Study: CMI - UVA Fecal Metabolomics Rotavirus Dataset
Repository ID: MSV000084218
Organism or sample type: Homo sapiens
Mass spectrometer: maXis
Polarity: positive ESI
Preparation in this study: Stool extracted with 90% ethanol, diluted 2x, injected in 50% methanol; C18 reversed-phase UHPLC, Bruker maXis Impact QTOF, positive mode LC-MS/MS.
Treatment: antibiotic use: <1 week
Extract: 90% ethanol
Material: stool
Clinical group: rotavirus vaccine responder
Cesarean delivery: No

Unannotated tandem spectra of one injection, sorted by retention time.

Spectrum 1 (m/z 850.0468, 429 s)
main peaks (above 20% of base peak): 808.0019 | other peaks (below 20%): 123.0833,154.9959,164.9618,203.1853,212.9190,227.9305,245.9397,289.0794,309.2803,331.9449,339.9312,423.2261,533.2775,569.3380,613.4527,675.9914,676.9872,809.0144,846.5740,847.4481,850.0401

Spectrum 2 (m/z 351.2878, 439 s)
main peaks (above 20% of base peak): 351.2923 | other peaks (below 20%): 82.0260,85.1055,91.0562,95.0168,105.0396,107.0514,141.0503,145.1065,160.9725,165.0072,211.2069,211.8708,214.9432,250.1178,278.1243,295.2961,307.2163,331.3082,335.9674,349.1880,349.2088

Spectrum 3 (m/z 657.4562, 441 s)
main peaks (above 20% of base peak): 657.4608 | other peaks (below 20%): 97.1014,113.0996,126.9834,131.0966,149.0589,150.0390,150.1017,163.1112,179.0142,233.0803,253.8486,275.0064,310.2796,342.8023,354.1985,355.0826,356.0812,426.0616,601.7020,654.3882,654.4866

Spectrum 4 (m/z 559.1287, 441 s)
main peaks (above 20% of base peak): 559.1338 | other peaks (below 20%): 93.0730,111.0464,122.0641,128.0601,142.9990,154.8974,168.9980,183.0393,196.9238,199.1310,223.0648,225.0522,227.1599,257.1564,296.3013,309.2768,313.2786,355.0857,373.1084,408.4577,459.3683

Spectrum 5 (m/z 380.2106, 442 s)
main peaks (above 20% of base peak): 131.0014,143.0025,153.0217,153.9925,157.0163,167.0340,171.0348,174.9886,176.9894,185.0126,189.0084,203.0225,213.0441,227.0509,241.0726,255.0903,337.1758,339.1812,341.1779,357.1969,359.1905 | other peaks (below 20%): 338.1823

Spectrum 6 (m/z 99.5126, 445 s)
main peaks (above 20% of base peak): 88.0046,97.0106,98.0025 | other peaks (below 20%): 76.0161,79.0007,79.9994,86.8720,89.0019,92.9479,93.0039

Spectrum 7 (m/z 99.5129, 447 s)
main peaks (above 20% of base peak): 88.0039,97.0102 | other peaks (below 20%): 76.9369,78.9992,87.0078,88.9851,89.0028,91.0052,94.1199,98.0060

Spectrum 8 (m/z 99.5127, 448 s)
main peaks (above 20% of base peak): 88.0045,97.0099 | other peaks (below 20%): 79.9955,83.9966,97.0414,98.0079

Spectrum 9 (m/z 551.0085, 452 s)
main peaks (above 20% of base peak): 107.0844,115.9658,117.9601,129.0840,133.9737,211.0976,235.0667,247.2534,247.8341,297.2784,303.1609,305.2212,307.1121,313.2946,386.4542,526.4959,527.9948,536.9900,537.0281,537.9936,548.3867,549.3756

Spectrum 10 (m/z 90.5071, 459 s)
main peaks (above 20% of base peak): 88.0059,88.5054

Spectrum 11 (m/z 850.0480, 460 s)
main peaks (above 20% of base peak): 808.0016,809.0055 | other peaks (below 20%): 88.9795,119.0823,206.9940,208.9242,212.9208,228.9091,245.9386,248.9280,251.9741,319.9321,320.9195,414.3517,451.9589,471.9585,543.9637,563.9641,675.9778,724.1052,810.0096,846.5833

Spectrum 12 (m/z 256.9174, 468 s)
main peaks (above 20% of base peak): 77.0056,95.0171,215.8958,227.8798,232.8744,233.9051,235.8991,253.9085 | other peaks (below 20%): 113.1390,115.9633,116.0704,120.0898,139.0756,144.9946,146.0903,174.0428,193.0815,202.8646,225.9025,227.2619,242.9066,253.2801

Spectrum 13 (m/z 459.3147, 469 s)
main peaks (above 20% of base peak): 459.3150 | other peaks (below 20%): 101.0571,104.9631,115.9642,131.0828,135.1199,185.1339,195.0993,217.1703,222.0563,223.1264,244.1756,273.1912,298.0561,357.7150,381.3505,427.3442,439.3533,443.1884,451.7652,456.3355,457.3506

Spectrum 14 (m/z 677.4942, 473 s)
main peaks (above 20% of base peak): 87.0445,101.0959,108.0863,115.0793,117.0886,137.1075,157.1225,166.1287,175.1308,365.1367 | other peaks (below 20%): 124.0880,144.0785,146.1074,163.9050,167.1312,175.1121,197.1146,367.2587,474.2893,477.1559,596.3428,675.4650

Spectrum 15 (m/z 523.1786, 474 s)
main peaks (above 20% of base peak): 111.9822,131.9897,153.9956,213.0898,226.8870,226.9131,254.9244,275.9305,284.9522,290.9556,308.9608,314.9739,374.0208,437.0915,439.1076,452.0763,453.0885,455.1091,460.1362,520.3756,521.3090,521.3869

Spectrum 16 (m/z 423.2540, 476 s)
main peaks (above 20% of base peak): 174.9925,341.2005,359.2111,377.2231,379.2194,395.2292,397.2175 | other peaks (below 20%): 109.1010,142.9990,170.9983,173.0127,176.9882,179.0113,189.0122,190.9989,209.0827,295.1548,361.2069,378.2285,396.2360,421.1839,421.2201

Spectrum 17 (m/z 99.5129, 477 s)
main peaks (above 20% of base peak): 78.9984,88.0054,89.0020,97.0098,98.0062 | other peaks (below 20%): 76.9334,79.9969,84.9958,92.9497

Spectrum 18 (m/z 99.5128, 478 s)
main peaks (above 20% of base peak): 88.0040,97.0096,98.0058 | other peaks (below 20%): 78.9969,84.0019,87.8771,88.0603,89.0018,89.0927

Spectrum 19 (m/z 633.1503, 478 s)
main peaks (above 20% of base peak): 227.0402,633.1554 | other peaks (below 20%): 111.0840,122.1073,168.0576,169.1052,171.0172,192.9980,193.0487,208.0271,216.9054,224.0678,225.0512,226.0438,243.0169,285.0181,287.0027,299.0819,301.0537,357.0811,360.0271,373.0934

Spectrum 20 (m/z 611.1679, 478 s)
main peaks (above 20% of base peak): 223.0650,224.0640,225.0474,264.2707,267.0042,285.0096,299.0619,355.0690,356.0739,371.1021,372.1055,609.3664 | other peaks (below 20%): 91.0573,149.0490,167.0572,207.0319,209.0121,226.0426,301.0651,303.0305,357.0737,429.0829

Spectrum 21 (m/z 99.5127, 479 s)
main peaks (above 20% of base peak): 88.0046,97.0105 | other peaks (below 20%): 79.0007,79.9921,84.0026,89.0021,94.9418,97.0998,98.0047

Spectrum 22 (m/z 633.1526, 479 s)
main peaks (above 20% of base peak): 224.0699,226.0341,374.0767,633.1464 | other peaks (below 20%): 132.1048,150.0544,171.9836,208.0313,242.2847,246.1131,258.9462,266.0275,267.0032,321.1033,333.1562,351.2266,357.0643,370.0771,371.0975,378.7533,562.6345,630.4524

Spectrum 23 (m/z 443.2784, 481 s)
main peaks (above 20% of base peak): 443.2798 | other peaks (below 20%): 80.0233,101.0747,108.0548,115.9615,118.0892,125.0842,136.0828,167.0776,171.1184,176.9938,191.1448,196.1319,207.0919,215.9692,216.1804,282.2375,343.2687,399.7112,440.3603,441.2969,441.3528

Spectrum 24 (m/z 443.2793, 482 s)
main peaks (above 20% of base peak): 443.2795 | other peaks (below 20%): 77.0052,121.0154,121.1007,153.1625,161.1334,167.0592,181.0835,185.0124,187.0429,187.1153,207.9982,215.1469,265.0892,275.0807,299.8522,323.0783,352.8372,427.3568,440.3389,441.2509,441.3384

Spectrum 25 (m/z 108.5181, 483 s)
main peaks (above 20% of base peak): 84.0026,87.0069,87.9994,97.0104,97.9673,98.0060

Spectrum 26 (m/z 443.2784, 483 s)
main peaks (above 20% of base peak): 441.3409,443.2819 | other peaks (below 20%): 81.0547,81.0676,109.1048,131.0836,143.9998,149.1315,164.1096,176.9920,179.1039,191.1793,198.1396,269.1392,302.2218,357.1250,362.3146,365.1954,423.1996,425.3543,440.3678,440.8536

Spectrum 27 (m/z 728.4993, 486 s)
main peaks (above 20% of base peak): 728.5002 | other peaks (below 20%): 80.9470,81.0309,123.0437,123.0818,157.0973,169.0507,175.1357,185.1176,186.1263,204.1594,233.1810,244.1689,302.2174,302.7660,365.1420,387.2401,440.2641,447.2910,609.6114,693.1848,725.5600

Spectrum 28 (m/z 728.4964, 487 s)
main peaks (above 20% of base peak): 728.4976 | other peaks (below 20%): 79.0655,81.0332,117.0921,137.1064,184.0743,186.1318,190.9059,210.8890,244.1661,249.0016,303.1722,487.4605,503.3338,505.3444,508.2800,561.3696,622.4014,685.3677,687.7960,688.2897,724.9174

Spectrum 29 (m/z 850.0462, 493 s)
main peaks (above 20% of base peak): 808.0024 | other peaks (below 20%): 99.0448,175.9887,185.9506,212.9176,226.9131,227.9289,245.9368,299.9254,449.9589,451.9557,543.9663,655.9656,675.9831,695.9805,809.0069,810.0163,850.0443

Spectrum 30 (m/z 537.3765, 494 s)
main peaks (above 20% of base peak): 537.3768 | other peaks (below 20%): 81.0694,83.0852,95.0481,95.0846,99.9846,109.0987,129.0558,154.0647,163.1454,188.9364,213.1915,225.1115,236.9183,237.2262,247.2448,265.2554,273.0898,282.2793,391.1482,404.1693,495.2474

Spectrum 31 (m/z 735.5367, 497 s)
main peaks (above 20% of base peak): 87.0449,99.0808,101.0961,108.0853,115.0787,117.0911,137.1064,157.1202,166.1298,175.1345,184.0766,233.1751,282.2873,572.5347 | other peaks (below 20%): 79.0619,204.1525,262.2036,291.2163,301.2965,425.3218,554.5126,573.5388

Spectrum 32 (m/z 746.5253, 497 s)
main peaks (above 20% of base peak): 81.0300,99.0812,117.0918,157.1062,157.1183,175.1356,186.1257,206.1426,215.1449,233.1786,244.1666,331.2182,371.2430,389.2565,447.2932,505.3346,563.3779,621.4165,679.4611,680.4675,735.4861,737.4987

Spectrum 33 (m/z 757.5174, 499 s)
main peaks (above 20% of base peak): 757.5165 | other peaks (below 20%): 87.0447,117.0927,121.0685,137.1094,161.0806,175.1359,184.0719,186.1299,201.1299,203.0191,215.1517,220.9074,294.2101,313.1989,323.9561,339.9765,389.2526,419.3231,447.2985,675.5513,679.4588

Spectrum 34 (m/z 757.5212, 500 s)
main peaks (above 20% of base peak): 757.5211 | other peaks (below 20%): 81.0307,87.0431,95.0835,117.0903,121.0461,125.0987,172.0808,186.1235,204.0923,206.1447,232.1161,233.1783,264.1827,313.9452,337.1593,381.0394,389.2528,447.2880,448.3027,561.3612,679.4676

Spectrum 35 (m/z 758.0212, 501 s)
main peaks (above 20% of base peak): 758.0215 | other peaks (below 20%): 86.0968,108.0859,117.0931,168.0255,175.1334,179.0518,182.0190,184.0762,213.1074,331.1742,331.2183,336.8972,336.9814,445.2807,563.3885,621.4146,680.4708,737.4918,742.6979,755.5647,756.4883

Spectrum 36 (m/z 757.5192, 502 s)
main peaks (above 20% of base peak): 757.5172 | other peaks (below 20%): 81.0312,115.0758,123.1168,169.0470,179.1107,184.0704,204.1625,213.0469,215.1489,230.9035,274.1946,292.2260,314.2484,329.1899,331.1739,424.7608,434.1265,447.2953,503.3174,505.3296,692.3351

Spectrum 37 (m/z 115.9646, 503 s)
main peaks (above 20% of base peak): 92.9467,115.9651

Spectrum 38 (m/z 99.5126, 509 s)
main peaks (above 20% of base peak): 88.0041,97.0086 | other peaks (below 20%): 78.9999,83.0840,89.0018,92.9993,94.9423,97.9912,98.0055

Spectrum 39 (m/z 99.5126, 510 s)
main peaks (above 20% of base peak): 88.0052,97.0097,98.0025 | other peaks (below 20%): 78.9979,79.9985,83.9971,91.0056

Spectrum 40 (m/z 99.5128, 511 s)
main peaks (above 20% of base peak): 88.0043,97.0104,98.0078 | other peaks (below 20%): 76.9351,79.0002,89.0025,93.0021

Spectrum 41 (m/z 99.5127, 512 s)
main peaks (above 20% of base peak): 78.9983,88.0047,97.0101,98.0071 | other peaks (below 20%): 83.9990,87.9819,88.9972,90.0027,96.9907,97.9655

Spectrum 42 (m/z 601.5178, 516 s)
main peaks (above 20% of base peak): 601.5172 | other peaks (below 20%): 81.0308,86.0975,99.1186,109.0497,117.0934,123.0816,129.0172,138.9390,140.9872,159.1191,165.0970,167.1874,227.2431,244.9887,268.0966,291.2297,377.2107,437.1006,444.3122,447.2776,599.4291

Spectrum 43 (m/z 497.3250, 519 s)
main peaks (above 20% of base peak): 497.3254 | other peaks (below 20%): 89.0602,96.0519,113.0644,115.9641,123.1171,127.0774,147.1204,176.9418,211.0250,211.1801,237.8985,253.1037,281.1729,295.1528,332.8017,338.9586,357.1466,385.0199,452.8802,463.2993,479.2914

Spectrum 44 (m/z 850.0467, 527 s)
main peaks (above 20% of base peak): 808.0018 | other peaks (below 20%): 175.9844,212.9157,227.9270,228.9094,243.9398,245.9383,246.9232,248.9167,267.0103,299.9301,431.9430,460.9933,543.9606,563.9807,583.9743,655.9796,675.9791,693.9831,809.0097,810.0143,850.0396

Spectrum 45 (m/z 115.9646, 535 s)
main peaks (above 20% of base peak): 115.9654 | other peaks (below 20%): 76.9333,91.9637,92.9457,97.0659,110.9581

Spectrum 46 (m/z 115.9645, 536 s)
main peaks (above 20% of base peak): 92.9475,115.9661 | other peaks (below 20%): 75.0585,76.9342,96.8975,98.9573,102.9484,106.0130

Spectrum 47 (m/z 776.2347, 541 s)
main peaks (above 20% of base peak): 117.0922,223.0683,225.0447,226.0416,266.9990,281.0513,299.0633,300.0620,301.0580,355.0795,356.0711,371.1010,373.0966,429.0847,693.9946,736.0328 | other peaks (below 20%): 167.0467,225.9299,285.0075,331.2143,429.9592,519.1318

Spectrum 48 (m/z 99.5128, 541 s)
main peaks (above 20% of base peak): 88.0048,97.0094,98.0048 | other peaks (below 20%): 79.0022,89.0007,93.0040

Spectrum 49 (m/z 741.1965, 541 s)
main peaks (above 20% of base peak): 149.0450,167.0568,225.0443,299.0630,359.0312 | other peaks (below 20%): 91.0567,147.0661,207.0324,221.0835,239.0961,262.2539,266.9979,281.0511,283.0338,285.0162,300.0642,301.0613,355.0735,415.0422,429.0882,430.0906,503.1063

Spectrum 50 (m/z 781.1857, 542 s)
main peaks (above 20% of base peak): 99.0811,175.1338,243.9411,693.9970,694.9962,781.1935 | other peaks (below 20%): 108.0854,117.0916,225.9351,233.1675,265.0204,281.0567,285.0192,299.0662,301.0644,317.9320,371.1025,373.1058,429.9501,445.1255,561.9837,736.0341

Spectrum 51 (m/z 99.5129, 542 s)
main peaks (above 20% of base peak): 78.9988,88.0039,97.0107 | other peaks (below 20%): 79.9939,89.0008,98.0096

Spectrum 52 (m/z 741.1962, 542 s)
main peaks (above 20% of base peak): 149.0440,167.0575,225.0471,239.0953,281.0531,299.0621,300.0656,355.0712,359.0286,415.0360,429.0950 | other peaks (below 20%): 91.0575,147.0703,207.0373,248.9901,326.9651,344.9733,360.0370,416.0447,503.1082,504.1014,562.5289

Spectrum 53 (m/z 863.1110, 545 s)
main peaks (above 20% of base peak): 81.0318,99.0809,117.0903,157.1051,157.1255,175.1341,186.1246,195.1501,206.1402,233.1781,302.2092,389.2491,447.2986,505.3315,506.3460,563.3826,621.4218,679.4631,737.5100,795.5443,796.5544,853.5742

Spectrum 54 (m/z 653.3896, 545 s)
main peaks (above 20% of base peak): 653.3894 | other peaks (below 20%): 99.0259,147.1192,181.0890,262.2482,287.1509,295.1534,314.2889,337.1050,339.1151,339.1825,386.2576,401.2717,403.2010,411.3614,412.3677,560.4801,611.9722,618.2600,650.5755,650.6622,651.5169

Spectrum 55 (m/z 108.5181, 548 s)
main peaks (above 20% of base peak): 80.9384,83.0529,88.0034,101.0130

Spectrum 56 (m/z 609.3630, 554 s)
main peaks (above 20% of base peak): 609.3648 | other peaks (below 20%): 83.0851,91.0570,95.0860,108.0858,109.0995,110.1060,123.0820,127.0794,142.9845,159.1230,209.1882,247.2478,266.2571,268.2962,273.1913,286.3179,337.1780,356.0804,507.3596,606.4130,607.5376

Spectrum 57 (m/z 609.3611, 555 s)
main peaks (above 20% of base peak): 609.3633 | other peaks (below 20%): 81.0683,108.0847,110.0335,123.8719,136.0792,179.1146,197.0788,226.0444,257.1383,268.3087,325.3113,328.1771,340.3606,346.9211,355.0698,497.2404,563.3458,589.5046,590.5567,607.4282,607.5966

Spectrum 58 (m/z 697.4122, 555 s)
main peaks (above 20% of base peak): 697.4217 | other peaks (below 20%): 83.0857,116.0771,132.1016,169.0860,171.1488,177.1648,183.0638,183.1749,197.0844,198.9590,211.0203,223.0508,227.0270,227.2021,243.0906,331.2249,369.1909,447.2277,624.4612,651.4135,677.6211

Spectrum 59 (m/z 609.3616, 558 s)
main peaks (above 20% of base peak): 609.3610 | other peaks (below 20%): 79.0661,93.0677,95.0857,97.1009,117.0892,119.0909,123.0807,151.1405,209.0729,227.2018,239.0610,248.1730,255.1283,265.2457,266.2679,267.2931,268.2991,287.1101,351.1323,488.4398,607.4517

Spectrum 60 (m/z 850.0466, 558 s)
main peaks (above 20% of base peak): 808.0000 | other peaks (below 20%): 99.0788,101.0973,108.0873,115.0755,117.0929,137.1087,157.1211,166.1282,175.1358,175.9917,227.9258,228.9102,233.1771,245.9391,246.9218,248.9160,563.9732,675.9827,809.0011,846.6378,850.0565

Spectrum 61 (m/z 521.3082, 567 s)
main peaks (above 20% of base peak): 521.3066 | other peaks (below 20%): 99.0801,123.0806,124.0489,167.0578,181.0831,183.0993,190.9995,193.1204,208.0354,210.0081,223.0664,225.0472,226.0498,227.0211,227.0413,297.0860,299.0628,300.0797,326.9712,344.9787,416.0515

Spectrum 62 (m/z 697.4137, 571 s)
main peaks (above 20% of base peak): 697.4132 | other peaks (below 20%): 83.0860,87.0457,89.0580,119.0877,139.0050,191.0007,193.0873,213.0810,228.1909,289.1410,375.1601,395.1314,403.2542,447.3551,448.2392,613.5848,615.4972,652.7107,664.5541,694.5681,695.4114

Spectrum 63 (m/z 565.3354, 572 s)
main peaks (above 20% of base peak): 565.3347 | other peaks (below 20%): 81.0693,91.0565,93.0700,95.0863,97.0990,98.1039,111.1164,133.1007,157.1216,163.1498,183.0548,223.0925,237.2317,245.2163,264.2704,265.2527,266.2587,281.3013,282.2822,310.3121,327.3433
